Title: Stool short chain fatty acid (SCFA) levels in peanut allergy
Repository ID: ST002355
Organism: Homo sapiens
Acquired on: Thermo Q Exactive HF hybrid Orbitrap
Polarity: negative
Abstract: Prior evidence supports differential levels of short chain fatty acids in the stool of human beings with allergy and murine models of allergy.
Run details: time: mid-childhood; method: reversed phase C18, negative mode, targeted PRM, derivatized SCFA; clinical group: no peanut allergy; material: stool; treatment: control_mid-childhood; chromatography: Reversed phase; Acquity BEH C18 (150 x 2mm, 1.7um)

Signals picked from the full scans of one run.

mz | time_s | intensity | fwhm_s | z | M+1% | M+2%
228.994 | 293 | 6.0e3 | 3 | - | - | -
268.921 | 294 | 6.7e3 | 10 | - | - | -
236.912 | 294 | 6.5e3 | 28 | - | - | -
164.034 | 294 | 5.1e3 | 4 | - | - | -
244.948 | 294 | 1.1e4 | 67 | - | - | -
199.097 | 294 | 6.1e3 | 6 | - | - | -
329.839 | 294 | 5.3e3 | 2 | - | - | -
200.919 | 294 | 6.6e3 | 3 | - | - | -
266.910 | 294 | 5.8e3 | 7 | - | - | -
213.873 | 295 | 7.4e3 | 11 | - | - | -
172.929 | 295 | 6.2e3 | 6 | - | - | -
285.099 | 295 | 9.6e3 | 2 | - | - | -
360.858 | 295 | 6.1e3 | 4 | - | - | -
195.906 | 295 | 5.6e3 | 2 | - | - | -
384.894 | 295 | 5.0e3 | 5 | - | - | -
171.831 | 295 | 1.0e4 | 2 | - | - | -
200.129 | 295 | 6.5e3 | 3 | - | - | -
492.806 | 295 | 6.0e3 | 4 | - | - | -
235.991 | 296 | 1.3e4 | 3 | - | - | -
250.916 | 296 | 7.1e3 | 21 | - | - | -
276.922 | 296 | 6.2e3 | 2 | - | - | -
163.039 | 296 | 6.6e3 | 6 | - | - | -
166.960 | 296 | 5.1e3 | 2 | - | - | -
281.855 | 296 | 5.0e3 | 2 | - | - | -
364.878 | 296 | 4.8e3 | 3 | - | - | -
174.996 | 296 | 1.3e4 | 6 | - | - | -
171.831 | 296 | 8.1e3 | 1 | - | - | -
175.060 | 296 | 5.9e3 | 11 | - | - | -
213.022 | 296 | 1.6e4 | 53 | - | - | -
284.916 | 296 | 6.4e3 | 4 | - | - | -
267.924 | 296 | 5.8e3 | 6 | - | - | -
229.937 | 296 | 5.0e3 | 2 | - | - | -
462.879 | 297 | 6.4e3 | 3 | - | - | -
244.985 | 297 | 6.4e3 | 6 | - | - | -
234.934 | 297 | 6.3e3 | 6 | - | - | -
199.002 | 297 | 6.2e3 | 10 | - | - | -
157.086 | 297 | 5.9e3 | 9 | - | - | -
482.194 | 297 | 2.1e4 | 2 | - | - | -
171.019 | 297 | 1.0e4 | 16 | - | - | -
171.831 | 297 | 8.0e3 | 2 | - | - | -
213.887 | 297 | 6.4e3 | 5 | - | - | -
246.923 | 297 | 6.2e3 | 5 | - | - | -
264.909 | 297 | 5.8e3 | 8 | - | - | -
455.175 | 297 | 7.8e3 | 2 | - | - | -
283.929 | 297 | 5.7e3 | 7 | - | - | -
184.896 | 297 | 5.2e3 | 3 | - | - | -
216.013 | 298 | 9.3e3 | 5 | - | - | -
191.930 | 298 | 7.9e3 | 16 | - | - | -
180.812 | 298 | 7.2e3 | 9 | - | - | -
242.900 | 298 | 5.0e3 | 3 | - | - | -
174.914 | 298 | 1.5e4 | 11 | - | - | -
235.862 | 298 | 1.4e4 | 11 | - | - | -
186.887 | 298 | 6.9e3 | 3 | - | - | -
222.911 | 298 | 6.5e3 | 16 | - | - | -
172.867 | 298 | 7.4e3 | 8 | - | - | -
200.129 | 298 | 6.5e3 | 3 | - | - | -
271.044 | 298 | 6.5e3 | 2 | - | - | -
192.890 | 298 | 5.8e3 | 2 | - | - | -
156.987 | 298 | 5.7e3 | 3 | - | - | -
159.886 | 298 | 5.3e3 | 2 | - | - | -
236.936 | 299 | 7.9e3 | 13 | - | - | -
319.888 | 299 | 6.6e3 | 4 | - | - | -
400.910 | 299 | 6.5e3 | 6 | - | - | -
200.919 | 299 | 6.2e3 | 19 | - | - | -
168.919 | 299 | 5.2e3 | 2 | - | - | -
173.045 | 299 | 5.2e3 | 2 | - | - | -
393.850 | 299 | 5.2e3 | 6 | - | - | -
411.882 | 299 | 4.9e3 | 2 | - | - | -
213.076 | 299 | 4.7e3 | 4 | - | - | -
367.907 | 299 | 4.7e3 | 2 | - | - | -
165.930 | 299 | 4.6e3 | 2 | - | - | -
203.056 | 299 | 1.1e4 | 4 | - | - | -
186.113 | 299 | 1.0e4 | 7 | - | - | -
171.831 | 299 | 7.9e3 | 2 | - | - | -
358.861 | 299 | 4.7e3 | 3 | - | - | -
172.982 | 299 | 5.5e3 | 3 | - | - | -
229.937 | 299 | 4.6e3 | 2 | - | - | -
391.888 | 299 | 6.3e3 | 2 | - | - | -
182.921 | 299 | 5.7e3 | 8 | - | - | -
379.922 | 299 | 5.4e3 | 2 | - | - | -
202.918 | 299 | 5.1e3 | 4 | - | - | -
270.056 | 299 | 4.9e3 | 2 | - | - | -
168.948 | 300 | 7.0e3 | 5 | - | - | -
266.910 | 300 | 5.9e3 | 3 | - | - | -
255.951 | 300 | 5.5e3 | 2 | - | - | -
193.926 | 300 | 4.7e3 | 3 | - | - | -
373.905 | 300 | 7.6e3 | 11 | - | - | -
231.871 | 300 | 5.6e3 | 3 | - | - | -
168.835 | 300 | 7.5e3 | 6 | - | - | -
360.858 | 300 | 7.1e3 | 4 | - | - | -
288.953 | 300 | 6.3e3 | 10 | - | - | -
288.915 | 300 | 5.2e3 | 3 | - | - | -
168.946 | 301 | 5.6e3 | 5 | - | - | -
320.891 | 301 | 5.3e3 | 1 | - | - | -
264.909 | 301 | 4.6e3 | 2 | - | - | -
166.960 | 301 | 5.9e3 | 4 | - | - | -
327.860 | 301 | 5.4e3 | 4 | - | - | -
171.831 | 302 | 9.2e3 | 1 | - | - | -
226.900 | 302 | 7.7e3 | 8 | - | - | -
220.924 | 302 | 7.2e3 | 8 | - | - | -
179.034 | 302 | 6.3e3 | 3 | - | - | -
202.960 | 302 | 5.6e3 | 8 | - | - | -
208.983 | 302 | 5.5e3 | 3 | - | - | -
171.940 | 302 | 6.1e3 | 12 | - | - | -
299.841 | 302 | 4.9e3 | 2 | - | - | -
388.874 | 302 | 4.7e3 | 5 | - | - | -
160.913 | 302 | 9.7e3 | 8 | - | - | -
387.876 | 302 | 7.3e3 | 20 | - | - | -
245.103 | 302 | 6.0e3 | 8 | - | - | -
306.859 | 302 | 4.8e3 | 5 | - | - | -
464.869 | 302 | 4.6e3 | 2 | - | - | -
172.929 | 302 | 6.1e3 | 4 | - | - | -
213.887 | 302 | 5.2e3 | 7 | - | - | -
317.892 | 303 | 6.7e3 | 12 | - | - | -
231.854 | 303 | 5.9e3 | 4 | - | - | -
154.014 | 303 | 4.9e3 | 5 | - | - | -
438.874 | 303 | 7.9e3 | 50 | - | - | -
462.879 | 303 | 4.7e3 | 2 | - | - | -
180.930 | 303 | 1.0e4 | 12 | - | - | -
289.094 | 303 | 7.4e3 | 3 | - | - | -
187.060 | 303 | 7.1e3 | 7 | - | - | -
392.847 | 303 | 7.0e3 | 13 | - | - | -
273.098 | 303 | 6.1e3 | 6 | - | - | -
244.985 | 303 | 5.5e3 | 2 | - | - | -
192.890 | 303 | 5.1e3 | 3 | - | - | -
242.887 | 303 | 7.3e3 | 8 | - | - | -
391.888 | 303 | 6.8e3 | 8 | - | - | -
332.932 | 303 | 6.8e3 | 2 | - | - | -
171.831 | 304 | 7.8e3 | 3 | - | - | -
272.880 | 304 | 7.5e3 | 10 | - | - | -
168.948 | 304 | 7.5e3 | 7 | - | - | -
225.002 | 304 | 6.5e3 | 6 | - | - | -
298.901 | 304 | 5.4e3 | 2 | - | - | -
202.918 | 304 | 4.9e3 | 5 | - | - | -
207.976 | 304 | 9.1e3 | 23 | - | - | -
335.896 | 304 | 7.0e3 | 4 | - | - | -
320.891 | 304 | 6.5e3 | 8 | - | - | -
288.901 | 304 | 6.2e3 | 6 | - | - | -
268.921 | 304 | 5.7e3 | 9 | - | - | -
200.129 | 305 | 6.4e3 | 8 | - | - | -
259.816 | 305 | 5.2e3 | 3 | - | - | -
193.932 | 305 | 5.2e3 | 4 | - | - | -
288.915 | 305 | 5.0e3 | 2 | - | - | -
207.051 | 305 | 5.8e3 | 5 | - | - | -
319.888 | 305 | 5.5e3 | 7 | - | - | -
168.919 | 305 | 5.5e3 | 6 | - | - | -
235.991 | 306 | 1.3e4 | 33 | - | - | -
180.930 | 306 | 9.9e3 | 3 | - | - | -
174.915 | 306 | 8.5e3 | 3 | - | - | -
171.831 | 306 | 8.4e3 | 7 | - | - | -
235.863 | 306 | 7.7e3 | 3 | - | - | -
191.930 | 306 | 7.6e3 | 11 | - | - | -
269.906 | 306 | 6.3e3 | 8 | - | - | -
321.912 | 306 | 6.3e3 | 12 | - | - | -
256.921 | 306 | 5.7e3 | 10 | - | - | -
176.900 | 306 | 5.7e3 | 7 | - | - | -
199.097 | 306 | 5.6e3 | 7 | - | - | -
227.092 | 306 | 5.3e3 | 4 | - | - | -
166.960 | 306 | 4.8e3 | 5 | - | - | -
325.907 | 306 | 7.1e3 | 25 | - | - | -
244.897 | 306 | 7.0e3 | 11 | - | - | -
181.931 | 306 | 6.9e3 | 9 | - | - | -
207.984 | 306 | 6.5e3 | 32 | - | - | -
287.916 | 306 | 6.0e3 | 6 | - | - | -
182.921 | 306 | 5.9e3 | 2 | - | - | -
358.861 | 306 | 5.3e3 | 8 | - | - | -
384.894 | 306 | 6.8e3 | 24 | - | - | -
156.987 | 306 | 5.3e3 | 2 | - | - | -
276.922 | 306 | 5.2e3 | 5 | - | - | -
192.890 | 306 | 5.1e3 | 2 | - | - | -
166.926 | 307 | 1.1e4 | 21 | - | - | -
427.147 | 307 | 1.1e4 | 3 | - | - | -
229.144 | 307 | 1.0e4 | 3 | - | - | -
231.871 | 307 | 6.2e3 | 20 | - | - | -
377.844 | 307 | 6.1e3 | 7 | - | - | -
163.039 | 307 | 5.8e3 | 10 | - | - | -
379.922 | 307 | 5.5e3 | 5 | - | - | -
180.813 | 307 | 5.3e3 | 2 | - | - | -
314.924 | 307 | 4.9e3 | 2 | - | - | -
266.995 | 307 | 5.8e3 | 4 | - | - | -
398.887 | 307 | 5.2e3 | 2 | - | - | -
225.062 | 307 | 5.8e3 | 4 | - | - | -
345.902 | 307 | 5.8e3 | 6 | - | - | -
157.862 | 307 | 5.1e3 | 4 | - | - | -
216.013 | 307 | 7.0e3 | 3 | - | - | -
269.049 | 308 | 7.9e3 | 38 | - | - | -
186.887 | 308 | 6.2e3 | 3 | - | - | -
157.086 | 308 | 5.4e3 | 6 | - | - | -
216.909 | 308 | 6.4e3 | 18 | - | - | -
295.905 | 308 | 6.3e3 | 7 | - | - | -
335.896 | 308 | 5.2e3 | 3 | - | - | -
227.053 | 309 | 7.3e3 | 4 | - | - | -
159.886 | 309 | 5.5e3 | 5 | - | - | -
208.983 | 309 | 5.4e3 | 5 | - | - | -
242.874 | 309 | 5.3e3 | 2 | - | - | -
172.929 | 309 | 7.3e3 | 7 | - | - | -
198.885 | 309 | 6.6e3 | 6 | - | - | -
306.859 | 309 | 6.2e3 | 2 | - | - | -
231.853 | 309 | 5.2e3 | 3 | - | - | -
176.900 | 309 | 5.7e3 | 2 | - | - | -
